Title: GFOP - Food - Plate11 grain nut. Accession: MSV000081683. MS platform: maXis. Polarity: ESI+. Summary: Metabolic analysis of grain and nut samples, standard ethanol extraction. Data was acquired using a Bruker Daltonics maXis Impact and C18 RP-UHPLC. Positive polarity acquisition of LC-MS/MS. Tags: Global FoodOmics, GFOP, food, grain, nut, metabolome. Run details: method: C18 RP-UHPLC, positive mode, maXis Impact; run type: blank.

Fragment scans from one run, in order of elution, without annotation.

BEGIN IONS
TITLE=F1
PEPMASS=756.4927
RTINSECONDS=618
184.0739 55
475.2932 3
659.5966 4
733.4920 5
733.9863 3
734.5023 4
756.4946 100
END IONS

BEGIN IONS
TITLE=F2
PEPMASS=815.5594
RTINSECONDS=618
184.0723 17
185.0764 2
263.2405 3
337.0995 6
447.2926 3
563.3811 2
621.4180 3
629.5488 5
631.5639 3
673.6139 47
674.6124 15
675.6271 8
676.6342 6
737.4998 2
795.5379 4
815.5581 100
END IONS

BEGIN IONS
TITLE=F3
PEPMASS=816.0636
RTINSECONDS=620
184.0737 17
186.1230 2
306.2765 2
337.1018 5
380.3875 2
447.2924 4
564.3862 2
629.5447 4
631.5562 4
673.6127 30
674.6067 8
675.6275 6
676.6309 4
814.5511 11
816.0606 100
END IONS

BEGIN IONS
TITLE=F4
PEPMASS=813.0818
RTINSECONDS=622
109.1007 9
117.0899 9
157.1245 6
184.0736 40
186.1242 12
263.2372 7
337.1062 10
389.2487 8
411.3843 10
629.5497 12
673.6133 100
674.6142 35
675.6289 24
END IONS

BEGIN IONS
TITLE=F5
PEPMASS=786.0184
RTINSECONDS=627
184.0736 100
185.0778 9
475.2888 3
762.5181 5
786.0151 70
END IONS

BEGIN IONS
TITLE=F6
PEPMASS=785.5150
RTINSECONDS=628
124.9992 2
184.0735 100
185.0775 5
200.1232 3
417.2453 2
762.5090 3
785.5143 99
END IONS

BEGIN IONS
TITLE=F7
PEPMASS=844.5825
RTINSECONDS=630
184.0732 100
185.0787 11
337.2686 3
505.3285 4
657.5936 3
659.5945 6
660.5975 2
661.6076 3
662.6136 3
700.6215 3
701.6479 26
702.6514 10
703.6489 5
842.6619 9
844.5799 77
END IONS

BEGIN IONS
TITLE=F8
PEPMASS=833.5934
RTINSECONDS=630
117.0893 17
175.1339 12
184.0730 100
185.0813 9
186.1208 6
197.1153 6
331.2113 9
389.2543 14
447.2897 10
448.3065 6
505.3317 10
563.3746 9
575.5073 10
621.4153 13
677.4352 7
679.4553 14
680.4608 6
688.6219 16
689.6349 19
738.5043 8
795.5449 7
830.6645 9
END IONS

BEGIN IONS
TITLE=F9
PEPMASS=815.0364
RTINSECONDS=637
87.0415 2
184.0726 11
200.1184 4
417.2546 3
533.3269 3
649.4135 2
673.6113 20
674.6238 6
675.6242 4
791.5331 3
792.5352 2
815.0369 100
END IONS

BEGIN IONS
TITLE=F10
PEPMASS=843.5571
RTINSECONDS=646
99.0805 2
184.0736 21
200.1227 2
417.2455 4
475.2901 2
533.3380 3
659.6061 2
701.6481 8
702.6486 4
707.4510 2
820.5659 3
821.5720 3
841.5710 2
843.5555 100
END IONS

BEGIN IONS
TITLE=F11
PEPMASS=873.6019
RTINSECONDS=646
117.0897 2
184.0729 21
185.0771 3
389.2477 2
447.2880 3
505.3335 2
563.3666 1
621.3988 2
679.4480 2
737.4897 2
843.5535 1
869.6937 2
870.6757 2
873.6037 100
END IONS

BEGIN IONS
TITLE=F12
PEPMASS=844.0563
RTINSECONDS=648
157.1220 1
184.0729 18
200.1219 2
417.2455 2
475.2859 2
533.3328 3
591.3730 2
700.6366 1
701.6483 5
702.6536 2
707.4296 2
821.0535 2
842.0755 1
844.0576 100
END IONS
